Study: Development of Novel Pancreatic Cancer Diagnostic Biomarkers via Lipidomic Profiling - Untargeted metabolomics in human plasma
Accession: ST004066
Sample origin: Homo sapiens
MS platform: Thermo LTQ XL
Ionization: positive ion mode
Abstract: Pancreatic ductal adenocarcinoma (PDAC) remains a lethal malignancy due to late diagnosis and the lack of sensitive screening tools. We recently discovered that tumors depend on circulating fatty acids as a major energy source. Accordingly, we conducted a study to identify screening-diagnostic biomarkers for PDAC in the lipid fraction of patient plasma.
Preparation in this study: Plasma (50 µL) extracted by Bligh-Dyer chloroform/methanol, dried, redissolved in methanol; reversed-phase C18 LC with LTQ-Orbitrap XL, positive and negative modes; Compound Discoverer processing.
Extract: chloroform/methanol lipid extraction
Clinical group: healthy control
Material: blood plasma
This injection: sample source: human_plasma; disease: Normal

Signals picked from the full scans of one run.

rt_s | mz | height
11 | 171.098 | 3.8e5
19 | 152.946 | 2.9e5
23 | 171.098 | 3.3e5
29 | 191.022 | 4.0e5
29 | 152.946 | 3.5e5
31 | 121.121 | 3.5e7
34 | 171.098 | 3.6e5
46 | 171.098 | 3.7e5
52 | 121.121 | 3.4e7
61 | 121.121 | 5.6e7
61 | 79.075 | 7.2e6
61 | 145.881 | 7.0e5
65 | 138.906 | 1.2e6
66 | 162.112 | 2.3e6
66 | 144.101 | 1.5e6
66 | 80.947 | 1.7e6
67 | 116.070 | 1.9e6
69 | 136.047 | 1.5e6
69 | 216.922 | 1.3e6
70 | 83.046 | 9.6e6
70 | 203.052 | 7.4e6
70 | 114.066 | 1.7e6
70 | 115.036 | 1.1e6
71 | 158.963 | 3.3e6
71 | 281.171 | 2.4e6
71 | 219.025 | 2.3e6
71 | 140.067 | 1.9e6
72 | 106.950 | 1.2e6
72 | 118.086 | 5.1e6
72 | 90.976 | 4.5e6
72 | 226.950 | 3.0e6
72 | 83.021 | 2.4e6
72 | 157.083 | 1.8e6
72 | 242.924 | 1.4e6
78 | 86.096 | 9.5e5
78 | 132.101 | 1.1e7
78 | 166.085 | 3.0e6
80 | 245.135 | 2.0e6
82 | 264.195 | 1.8e6
84 | 205.074 | 2.1e6
84 | 145.016 | 1.8e6
85 | 362.115 | 1.1e6
89 | 229.140 | 3.3e6
89 | 207.158 | 2.8e6
89 | 224.185 | 1.2e6
90 | 359.202 | 2.0e6
91 | 391.228 | 1.7e6
98 | 405.244 | 1.1e6
100 | 398.239 | 9.7e6
101 | 376.258 | 3.5e7
103 | 121.122 | 4.5e7
103 | 393.285 | 2.6e7
103 | 103.111 | 2.1e7
103 | 61.064 | 1.3e7
103 | 79.075 | 4.8e6
108 | 253.082 | 1.6e7
109 | 231.101 | 2.0e7
109 | 248.127 | 1.1e7
115 | 121.122 | 4.1e7
116 | 286.143 | 2.2e6
121 | 62.068 | 5.4e5
122 | 149.116 | 4.6e5
124 | 83.046 | 6.5e5
127 | 145.016 | 1.3e6
127 | 316.247 | 9.1e5
129 | 392.253 | 6.6e5
130 | 409.279 | 4.3e5
130 | 135.101 | 1.4e6
134 | 121.121 | 4.0e7
135 | 199.168 | 5.6e5
135 | 205.074 | 1.5e6
135 | 195.035 | 4.7e5
141 | 157.083 | 7.3e5
142 | 191.178 | 4.9e5
144 | 121.121 | 3.7e7
144 | 244.226 | 5.3e5
144 | 249.181 | 5.2e5
148 | 121.122 | 3.9e7
149 | 189.096 | 3.5e5
151 | 241.176 | 4.0e5
152 | 219.194 | 6.1e5
153 | 245.174 | 3.8e5
154 | 121.122 | 4.0e7
157 | 299.160 | 3.9e5
157 | 235.168 | 5.1e5
163 | 274.273 | 7.0e5
172 | 259.189 | 1.8e7
172 | 288.288 | 2.3e6
172 | 276.216 | 1.7e6
172 | 185.116 | 1.4e6
172 | 313.142 | 1.2e6
173 | 281.171 | 5.7e6
175 | 149.023 | 1.4e6
176 | 279.158 | 8.2e6
176 | 301.140 | 3.7e6
176 | 205.085 | 2.5e6
180 | 145.016 | 6.5e5
182 | 393.310 | 3.3e7
182 | 415.291 | 2.4e6
182 | 200.200 | 7.7e5
